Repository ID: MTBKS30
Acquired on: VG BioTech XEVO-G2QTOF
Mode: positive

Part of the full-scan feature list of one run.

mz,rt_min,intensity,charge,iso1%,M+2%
109.099,4.54,1.6e2,-,-,-
325.112,4.54,1.3e2,-,-,-
389.133,4.55,2.3e2,-,-,-
188.954,4.55,2.1e2,-,-,-
141.091,4.55,1.9e2,-,-,-
594.303,4.55,1.8e2,-,-,-
141.960,4.55,1.6e2,-,-,-
551.240,4.55,1.5e2,-,-,-
606.273,4.55,2.5e2,-,-,-
463.121,4.58,1.8e2,-,-,-
171.993,4.58,1.7e2,-,-,-
153.128,4.58,1.7e2,-,-,-
308.090,4.58,1.4e2,-,-,-
197.118,4.58,1.4e2,-,-,-
549.216,4.58,3.1e2,-,-,-
574.271,4.58,2.0e2,-,-,-
112.020,4.58,1.9e2,-,-,-
149.932,4.58,1.8e2,-,-,-
224.166,4.59,2.5e2,-,-,-
128.948,4.59,2.0e2,-,-,-
163.042,4.59,1.3e2,-,-,-
583.229,4.59,3.5e2,-,-,-
625.297,4.59,1.5e2,-,-,-
139.986,4.59,1.3e2,-,-,-
130.962,4.60,2.9e2,-,-,-
102.013,4.60,2.0e2,-,-,-
574.291,4.60,1.9e2,-,-,-
123.078,4.60,1.5e2,-,-,-
443.312,4.60,2.0e2,-,-,-
154.989,4.60,1.6e2,-,-,-
167.069,4.61,3.2e2,-,-,-
286.634,4.61,2.7e2,-,-,-
592.299,4.61,4.2e2,-,-,-
404.193,4.61,1.6e2,-,-,-
169.085,4.62,2.9e2,-,-,-
549.231,4.62,2.0e2,-,-,-
565.209,4.62,1.5e2,-,-,-
550.206,4.62,1.3e2,-,-,-
547.207,4.63,2.3e2,-,-,-
573.271,4.63,1.3e2,-,-,-
451.236,4.63,2.0e2,-,-,-
424.256,4.63,1.4e2,-,-,-
591.290,4.65,4.2e2,-,-,-
236.149,4.65,1.5e2,-,-,-
147.931,4.65,1.3e2,-,-,-
630.201,4.65,1.4e2,-,-,-
903.493,4.66,2.0e2,-,-,-
398.178,4.66,1.9e2,-,-,-
127.038,4.66,1.8e2,-,-,-
423.258,4.66,1.4e2,-,-,-
803.308,4.67,3.1e2,-,-,-
649.226,4.67,2.6e2,-,-,-
592.279,4.67,1.9e2,-,-,-
505.207,4.67,1.9e2,-,-,-
802.807,4.67,1.9e2,-,-,-
649.217,4.67,3.0e2,-,-,-
487.161,4.67,2.6e2,-,-,-
145.048,4.67,2.1e2,-,-,-
128.951,4.67,2.0e2,-,-,-
777.256,4.67,1.6e2,-,-,-
202.950,4.67,1.4e2,-,-,-
169.982,4.68,2.1e2,-,-,-
186.953,4.68,2.0e2,-,-,-
154.985,4.68,1.6e2,-,-,-
163.061,4.69,4.2e2,-,-,-
487.173,4.69,2.9e2,-,-,-
802.821,4.69,2.8e2,-,-,-
175.149,4.69,2.3e2,-,-,-
143.038,4.69,2.1e2,-,-,-
184.985,4.69,1.8e2,-,-,-
423.292,4.69,1.7e2,-,-,-
236.144,4.69,1.7e2,-,-,-
171.099,4.69,1.6e2,-,-,-
738.338,4.69,2.7e2,-,-,-
209.152,4.69,1.6e2,-,-,-
650.212,4.69,1.4e2,-,-,-
253.143,4.69,1.6e2,-,-,-
327.226,4.69,1.4e2,-,-,-
579.407,4.70,3.8e2,-,-,-
102.015,4.70,1.8e2,-,-,-
113.965,4.70,1.7e2,-,-,-
345.250,4.70,1.4e2,-,-,-
130.046,4.70,1.3e2,-,-,-
533.215,4.70,3.2e2,-,-,-
453.257,4.70,1.3e2,-,-,-
325.106,4.71,3.9e2,-,-,-
737.320,4.71,3.4e2,-,-,-
551.251,4.71,2.1e2,-,-,-
569.239,4.71,1.3e2,-,-,-
199.986,4.71,2.0e2,-,-,-
567.225,4.71,1.7e2,-,-,-
407.253,4.74,3.5e2,-,-,-
128.952,4.74,2.4e2,-,-,-
224.162,4.74,2.2e2,-,-,-
453.267,4.74,1.6e2,-,-,-
153.127,4.74,1.4e2,-,-,-
165.127,4.74,1.3e2,-,-,-
130.006,4.74,4.0e2,-,-,-
407.263,4.74,3.8e2,-,-,-
133.101,4.75,3.3e2,-,-,-
175.144,4.75,1.6e2,-,-,-
421.190,4.75,2.6e2,-,-,-
171.995,4.75,2.5e2,-,-,-
421.173,4.75,1.9e2,-,-,-
184.982,4.75,1.7e2,-,-,-
209.151,4.75,3.3e2,-,-,-
742.464,4.75,2.3e2,-,-,-
608.300,4.76,3.0e2,-,-,-
502.267,4.76,2.0e2,-,-,-
440.206,4.76,1.8e2,-,-,-
125.094,4.76,1.5e2,-,-,-
574.273,4.76,1.5e2,-,-,-
458.215,4.76,2.4e2,-,-,-
459.218,4.76,1.4e2,-,-,-
154.989,4.76,2.0e2,-,-,-
188.960,4.76,1.4e2,-,-,-
495.159,4.77,3.3e2,-,-,-
427.155,4.77,2.0e2,-,-,-
142.124,4.77,1.9e2,-,-,-
102.012,4.77,1.7e2,-,-,-
137.095,4.77,1.4e2,-,-,-
447.321,4.77,1.7e2,-,-,-
199.986,4.77,1.3e2,-,-,-
608.276,4.77,3.4e2,1,27,-
169.979,4.77,2.7e2,-,-,-
427.174,4.77,2.4e2,-,-,-
853.315,4.77,1.5e2,-,-,-
139.985,4.77,1.4e2,-,-,-
128.950,4.78,3.4e2,-,-,-
649.219,4.78,2.8e2,-,-,-
186.956,4.78,2.8e2,-,-,-
224.166,4.78,2.8e2,-,-,-
143.040,4.78,2.5e2,-,-,-
457.218,4.78,1.7e2,-,-,-
171.147,4.78,1.5e2,-,-,-
440.197,4.78,1.4e2,-,-,-
851.304,4.78,1.2e2,-,-,-
579.395,4.78,2.5e2,-,-,-
141.088,4.78,2.2e2,-,-,-
551.219,4.78,1.6e2,-,-,-
835.318,4.78,1.3e2,-,-,-
648.221,4.78,1.3e2,-,-,-
209.152,4.78,2.9e2,-,-,-
592.307,4.78,2.2e2,-,-,-
609.365,4.78,2.0e2,-,-,-
142.120,4.78,1.9e2,-,-,-
190.959,4.78,1.3e2,-,-,-
163.058,4.78,1.3e2,-,-,-
453.259,4.79,3.6e2,-,-,-
163.038,4.79,1.8e2,-,-,-
741.466,4.79,1.3e2,-,-,-
509.189,4.79,1.3e2,-,-,-
415.137,4.79,1.2e2,-,-,-
447.308,4.79,2.6e2,-,-,-
422.203,4.79,2.1e2,-,-,-
487.269,4.79,1.6e2,-,-,-
441.293,4.79,1.5e2,-,-,-
609.303,4.79,1.4e2,-,-,-
471.287,4.79,2.4e2,-,-,-
835.298,4.79,1.9e2,-,-,-
215.131,4.79,1.7e2,-,-,-
610.294,4.79,1.5e2,-,-,-
681.311,4.80,1.3e2,-,-,-
125.098,4.80,3.0e2,-,-,-
459.312,4.80,2.3e2,-,-,-
123.078,4.80,1.9e2,-,-,-
195.139,4.80,1.7e2,-,-,-
592.289,4.80,1.5e2,1,57,-
211.135,4.80,1.2e2,-,-,-
625.290,4.81,2.4e2,-,-,-
489.276,4.81,2.1e2,-,-,-
590.274,4.81,1.6e2,-,-,-
325.114,4.81,2.0e2,-,-,-
151.073,4.81,2.0e2,-,-,-
147.933,4.81,1.6e2,-,-,-
569.231,4.81,3.7e2,-,-,-
187.098,4.81,2.1e2,-,-,-
102.013,4.81,2.0e2,-,-,-
153.126,4.81,1.2e2,-,-,-
625.201,4.82,1.4e2,-,-,-
127.038,4.82,1.4e2,-,-,-
193.123,4.82,1.3e2,-,-,-
187.095,4.83,1.9e2,-,-,-
253.143,4.83,1.8e2,-,-,-
607.152,4.83,1.8e2,-,-,-
197.119,4.83,1.4e2,-,-,-
405.277,4.83,2.1e2,-,-,-
186.962,4.83,1.9e2,-,-,-
549.218,4.83,1.8e2,-,-,-
148.060,4.83,1.5e2,-,-,-
345.242,4.83,1.2e2,-,-,-
451.247,4.83,2.2e2,-,-,-
551.227,4.83,2.2e2,-,-,-
439.183,4.83,1.5e2,-,-,-
459.304,4.83,1.3e2,-,-,-
151.075,4.84,1.9e2,-,-,-
130.051,4.84,1.8e2,-,-,-
171.996,4.84,1.8e2,-,-,-
325.110,4.84,1.4e2,-,-,-
741.455,4.84,2.6e2,-,-,-
